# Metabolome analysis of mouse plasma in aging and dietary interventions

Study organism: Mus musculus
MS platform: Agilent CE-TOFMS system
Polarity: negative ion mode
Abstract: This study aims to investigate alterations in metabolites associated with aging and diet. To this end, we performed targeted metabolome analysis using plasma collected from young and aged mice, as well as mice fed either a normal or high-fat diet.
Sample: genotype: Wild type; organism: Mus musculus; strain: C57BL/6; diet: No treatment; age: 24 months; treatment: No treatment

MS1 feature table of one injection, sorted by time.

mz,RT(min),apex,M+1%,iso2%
120.907,25.81,2.5e3,-,-
61.504,25.81,1.9e3,-,-
121.496,25.81,1.7e3,-,-
118.888,25.83,1.6e3,-,-
60.329,25.84,5.2e3,-,-
92.229,25.84,4.4e3,-,-
60.555,25.84,3.9e3,-,-
118.116,25.84,2.2e3,-,-
123.993,25.84,1.8e3,-,-
118.970,25.84,1.7e3,-,-
61.258,25.85,2.3e3,-,-
92.162,25.86,6.2e3,-,-
61.126,25.86,2.8e3,-,-
61.390,25.86,1.9e3,-,-
119.955,25.88,6.7e3,-,-
121.419,25.88,1.9e3,-,-
121.317,25.89,2.0e3,-,-
123.989,25.89,1.8e3,-,-
194.984,25.90,2.3e3,-,-
59.855,25.91,8.8e3,-,-
58.544,25.91,3.1e3,-,-
60.954,25.93,2.6e3,-,-
60.573,25.94,3.6e3,-,-
120.894,25.94,2.4e3,-,-
118.223,25.94,2.0e3,-,-
61.600,25.94,1.6e3,-,-
60.256,25.95,6.0e3,-,-
60.836,25.95,2.8e3,-,-
61.299,25.95,2.0e3,-,-
144.996,25.95,1.9e3,-,-
61.578,25.95,1.7e3,-,-
118.654,25.95,1.7e3,-,-
94.991,25.95,1.6e3,-,-
120.402,25.96,4.3e3,-,-
118.198,25.96,2.1e3,-,-
106.021,25.96,1.9e3,-,-
92.133,25.98,1.1e4,-,-
60.437,25.98,4.5e3,-,-
60.818,25.98,2.8e3,-,-
62.032,25.98,2.3e3,-,-
